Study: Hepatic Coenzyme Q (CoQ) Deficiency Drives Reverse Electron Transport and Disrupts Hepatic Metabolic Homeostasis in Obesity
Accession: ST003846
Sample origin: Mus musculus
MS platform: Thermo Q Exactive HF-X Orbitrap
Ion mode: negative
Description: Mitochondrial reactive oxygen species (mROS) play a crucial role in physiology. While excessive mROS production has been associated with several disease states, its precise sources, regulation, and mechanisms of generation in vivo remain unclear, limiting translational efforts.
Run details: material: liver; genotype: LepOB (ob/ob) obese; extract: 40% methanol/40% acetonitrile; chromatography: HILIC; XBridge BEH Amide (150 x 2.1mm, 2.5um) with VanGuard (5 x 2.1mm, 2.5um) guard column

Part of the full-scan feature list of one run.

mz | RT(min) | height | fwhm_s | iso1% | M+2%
738.509 | 1.86 | 2.5e5 | 5 | 47 | -
788.526 | 1.86 | 2.3e5 | 5 | 50 | -
810.532 | 1.86 | 2.2e5 | 8 | - | -
165.056 | 1.88 | 1.5e5 | 5 | - | -
223.799 | 1.90 | 5.9e5 | 8 | - | -
221.801 | 1.90 | 4.4e5 | 8 | - | -
180.957 | 1.90 | 3.2e5 | 57 | 5 | 46
225.796 | 1.90 | 2.9e5 | 8 | - | -
267.748 | 1.90 | 1.9e5 | 11 | - | -
147.947 | 1.92 | 3.1e5 | 36 | - | -
115.077 | 1.92 | 1.7e5 | 8 | - | -
619.289 | 1.92 | 1.6e5 | 5 | 27 | -
514.284 | 1.94 | 1.0e7 | 9 | 29 | 4
156.912 | 1.94 | 6.5e5 | 21 | 2 | 31
112.923 | 1.94 | 3.4e5 | 21 | - | -
103.957 | 1.94 | 1.8e5 | 34 | - | -
599.320 | 1.96 | 2.5e5 | 5 | - | -
202.860 | 1.99 | 7.0e5 | 8 | - | -
200.862 | 1.99 | 5.0e5 | 8 | - | -
204.858 | 1.99 | 2.1e5 | 8 | - | -
158.870 | 1.99 | 1.5e5 | 8 | - | -
178.815 | 2.01 | 4.4e6 | 9 | - | -
176.818 | 2.01 | 2.6e6 | 9 | - | -
180.813 | 2.01 | 2.2e6 | 9 | - | -
222.765 | 2.01 | 1.3e6 | 7 | - | -
224.763 | 2.01 | 9.7e5 | 6 | - | -
80.917 | 2.01 | 5.5e5 | 7 | - | -
220.767 | 2.01 | 5.4e5 | 6 | - | -
78.919 | 2.01 | 4.7e5 | 7 | - | -
182.811 | 2.01 | 3.6e5 | 8 | - | -
169.850 | 2.01 | 2.1e5 | 7 | - | -
226.761 | 2.01 | 2.0e5 | 6 | - | -
167.852 | 2.01 | 1.5e5 | 7 | - | -
131.072 | 2.03 | 3.0e5 | 8 | 6 | -
271.888 | 2.08 | 1.6e5 | 32 | - | -
172.958 | 2.13 | 5.6e5 | 29 | - | -
116.929 | 2.13 | 4.2e5 | 30 | - | -
232.764 | 2.17 | 3.6e5 | 11 | - | -
269.890 | 2.17 | 1.8e5 | 32 | - | -
223.020 | 2.17 | 1.7e5 | 43 | 8 | -
197.032 | 2.26 | 1.2e6 | 7 | 6 | -
412.117 | 2.28 | 1.8e6 | 6 | 20 | 30
117.056 | 2.28 | 9.9e5 | 7 | 5 | -
94.981 | 2.28 | 8.5e5 | 35 | - | -
295.031 | 2.28 | 1.8e5 | 7 | - | -
247.843 | 2.31 | 3.7e5 | 27 | 3 | 29
245.845 | 2.31 | 3.4e5 | 29 | 3 | -
111.009 | 2.31 | 3.3e5 | 28 | 6 | -
99.009 | 2.31 | 2.7e5 | 34 | 4 | -
233.030 | 2.31 | 2.4e5 | 11 | 10 | -
172.098 | 2.31 | 1.8e5 | 7 | 9 | -
145.014 | 2.31 | 1.6e5 | 12 | 7 | -
173.009 | 2.33 | 1.0e6 | 33 | 6 | 1
129.020 | 2.33 | 7.9e5 | 12 | 4 | -
190.036 | 2.33 | 5.4e5 | 12 | 6 | -
254.015 | 2.33 | 4.4e5 | 10 | 7 | 2
112.988 | 2.33 | 3.4e5 | 14 | 5 | -
299.006 | 2.33 | 3.3e5 | 43 | - | -
102.020 | 2.33 | 2.2e5 | 11 | - | -
347.026 | 2.33 | 1.5e5 | 10 | 17 | -
290.945 | 2.35 | 1.8e5 | 12 | 5 | -
232.764 | 2.38 | 4.1e5 | 10 | - | -
234.762 | 2.38 | 2.9e5 | 10 | - | -
230.766 | 2.38 | 2.6e5 | 10 | - | -
407.280 | 2.38 | 2.0e5 | 7 | 27 | -
99.006 | 2.40 | 1.5e5 | 39 | - | -
116.973 | 2.49 | 2.5e5 | 29 | - | -
71.014 | 2.51 | 1.1e6 | 8 | 4 | 1
134.047 | 2.51 | 1.6e5 | 9 | - | -
210.983 | 2.53 | 4.8e5 | 24 | - | -
167.837 | 2.55 | 1.1e6 | 7 | - | -
155.874 | 2.55 | 2.3e5 | 25 | - | -
123.902 | 2.57 | 1.1e6 | 35 | - | -
226.013 | 2.57 | 9.3e5 | 20 | - | -
302.066 | 2.57 | 3.4e5 | 7 | 9 | 31
228.010 | 2.57 | 3.0e5 | 19 | 7 | -
127.898 | 2.57 | 1.6e5 | 34 | - | -
173.829 | 2.62 | 1.8e5 | 19 | - | -
169.834 | 2.64 | 2.0e6 | 12 | - | -
167.837 | 2.64 | 1.4e6 | 15 | - | -
171.832 | 2.64 | 8.5e5 | 11 | - | -
243.062 | 2.64 | 3.0e5 | 7 | 9 | -
125.899 | 2.64 | 2.3e5 | 38 | - | -
226.997 | 2.66 | 4.7e6 | 24 | 6 | 33
142.999 | 2.66 | 2.6e6 | 29 | - | -
208.986 | 2.66 | 1.5e6 | 24 | 5 | 1
134.895 | 2.66 | 1.4e6 | 18 | - | -
279.039 | 2.66 | 7.0e5 | 8 | 10 | 29
136.892 | 2.66 | 4.3e5 | 18 | - | -
125.900 | 2.66 | 4.1e5 | 37 | - | -
96.970 | 2.66 | 2.1e5 | 20 | - | -
135.895 | 2.66 | 1.6e5 | 18 | 4 | 32
163.841 | 2.68 | 1.1e6 | 11 | - | -
165.838 | 2.68 | 1.0e6 | 11 | - | -
162.843 | 2.68 | 9.9e5 | 10 | - | -
138.860 | 2.68 | 4.8e5 | 61 | - | -
166.835 | 2.68 | 3.3e5 | 10 | - | -
168.914 | 2.68 | 2.0e5 | 11 | 3 | 70
150.887 | 2.68 | 1.5e5 | 11 | - | -
192.959 | 2.71 | 5.3e5 | 16 | 4 | 30
245.013 | 2.71 | 3.2e5 | 7 | 8 | -
225.796 | 2.71 | 2.8e5 | 50 | 6 | 25
166.018 | 2.71 | 2.5e5 | 6 | - | -
92.928 | 2.73 | 3.4e6 | 10 | - | -
94.925 | 2.73 | 2.3e6 | 10 | - | -
144.870 | 2.73 | 1.7e6 | 7 | - | -
146.867 | 2.73 | 1.7e6 | 7 | - | -
128.892 | 2.73 | 1.2e6 | 7 | 11 | 105
223.799 | 2.73 | 6.2e5 | 46 | - | -
148.864 | 2.73 | 5.3e5 | 7 | - | -
221.801 | 2.73 | 4.7e5 | 54 | - | -
96.922 | 2.73 | 3.7e5 | 10 | - | -
208.935 | 2.73 | 3.0e5 | 7 | - | -
204.826 | 2.73 | 2.8e5 | 9 | - | -
202.829 | 2.73 | 2.1e5 | 9 | - | -
134.866 | 2.75 | 1.0e7 | 65 | - | -
132.868 | 2.75 | 9.4e6 | 69 | - | -
136.863 | 2.75 | 3.9e6 | 61 | - | -
164.840 | 2.75 | 8.1e5 | 10 | - | -
262.784 | 2.75 | 3.8e5 | 10 | - | -
264.781 | 2.75 | 2.5e5 | 10 | - | -
260.787 | 2.75 | 2.3e5 | 10 | - | -
268.801 | 2.75 | 2.2e5 | 11 | - | -
166.837 | 2.75 | 2.1e5 | 10 | - | -
152.884 | 2.75 | 1.6e5 | 11 | - | -
139.985 | 2.85 | 3.0e5 | 7 | - | -
103.040 | 2.85 | 2.7e5 | 10 | 4 | -
155.874 | 2.88 | 2.5e5 | 47 | - | -
398.101 | 2.90 | 1.6e6 | 7 | 18 | 29
124.992 | 2.92 | 4.3e6 | 7 | 2 | 4
157.037 | 2.94 | 3.9e6 | 7 | 4 | 1
114.031 | 2.94 | 3.8e5 | 7 | - | -
97.004 | 2.94 | 3.6e5 | 8 | - | -
239.040 | 2.94 | 2.3e5 | 7 | 6 | -
158.910 | 3.17 | 1.6e5 | 23 | - | -
232.764 | 3.23 | 1.3e6 | 30 | - | -
234.762 | 3.23 | 8.5e5 | 30 | - | -
230.766 | 3.23 | 7.3e5 | 31 | - | -
267.074 | 3.30 | 4.0e5 | 7 | 12 | -
141.017 | 3.35 | 1.1e7 | 91 | 4 | 1
254.982 | 3.35 | 2.1e6 | 7 | 6 | 3
172.958 | 3.35 | 7.6e5 | 31 | - | -
156.912 | 3.35 | 5.2e5 | 30 | - | -
247.843 | 3.35 | 4.8e5 | 29 | - | -
174.993 | 3.35 | 4.8e5 | 41 | 4 | -
299.006 | 3.35 | 4.3e5 | 80 | 9 | -
245.845 | 3.35 | 4.3e5 | 29 | - | -
112.923 | 3.35 | 2.7e5 | 31 | - | -
180.957 | 3.35 | 2.7e5 | 76 | 6 | 41
223.020 | 3.35 | 2.3e5 | 85 | - | -
99.006 | 3.35 | 2.3e5 | 30 | - | -
269.890 | 3.35 | 2.2e5 | 24 | - | -
158.911 | 3.35 | 1.8e5 | 10 | - | -
154.948 | 3.35 | 1.6e5 | 31 | - | -
249.841 | 3.35 | 1.6e5 | 30 | - | -
116.929 | 3.38 | 4.1e5 | 90 | - | -
186.923 | 3.46 | 1.6e6 | 12 | 4 | 49
190.918 | 3.46 | 2.1e5 | 12 | - | -
89.024 | 3.49 | 4.7e7 | 9 | 0 | 1
201.038 | 3.49 | 3.1e6 | 9 | 6 | 1
171.028 | 3.49 | 1.9e6 | 9 | 5 | 1
90.028 | 3.49 | 1.7e6 | 9 | 1 | -
247.014 | 3.49 | 7.5e5 | 8 | 7 | -
275.856 | 3.49 | 3.9e5 | 9 | 4 | 101
240.978 | 3.49 | 3.1e5 | 8 | 6 | 41
187.042 | 3.49 | 2.8e5 | 7 | 7 | -
177.957 | 3.49 | 2.5e5 | 9 | - | -
221.012 | 3.49 | 2.0e5 | 7 | - | -
129.017 | 3.49 | 1.9e5 | 12 | - | -
329.017 | 3.49 | 1.8e5 | 11 | 12 | -
277.024 | 3.49 | 1.7e5 | 7 | - | -
279.851 | 3.49 | 1.6e5 | 8 | - | -
103.040 | 3.51 | 1.9e6 | 8 | 4 | -
151.026 | 3.53 | 1.3e6 | 7 | 5 | -
189.041 | 3.65 | 2.0e5 | 8 | 7 | -
203.083 | 3.71 | 4.0e5 | 7 | 9 | -
218.104 | 3.81 | 4.6e5 | 7 | 9 | -
247.843 | 3.81 | 4.1e5 | 64 | - | -
245.845 | 3.81 | 4.0e5 | 64 | - | -
271.888 | 3.81 | 1.8e5 | 40 | - | -
164.072 | 3.83 | 1.4e6 | 9 | 9 | -
246.075 | 3.83 | 1.5e5 | 9 | 12 | -
156.912 | 3.88 | 4.9e5 | 40 | - | -
112.923 | 3.88 | 2.7e5 | 40 | - | -
236.759 | 3.88 | 2.6e5 | 36 | - | -
269.890 | 3.92 | 2.0e5 | 42 | - | -
243.062 | 3.94 | 1.9e5 | 8 | 9 | -
158.911 | 3.99 | 1.5e5 | 27 | - | -
130.088 | 4.03 | 3.7e6 | 10 | 7 | -
212.091 | 4.03 | 3.8e5 | 10 | 8 | -
119.035 | 4.20 | 3.0e5 | 9 | 4 | -
138.023 | 4.20 | 1.6e5 | 7 | - | -
182.032 | 4.25 | 1.1e6 | 6 | - | -
259.013 | 4.25 | 4.6e5 | 7 | 6 | -
181.029 | 4.25 | 4.0e5 | 6 | - | -
204.971 | 4.27 | 2.3e5 | 11 | - | -
154.018 | 4.27 | 1.8e5 | 7 | - | -
128.035 | 4.30 | 1.2e6 | 7 | 4 | -
99.006 | 4.30 | 4.0e5 | 16 | 2 | -
181.010 | 4.30 | 2.5e5 | 13 | 4 | -
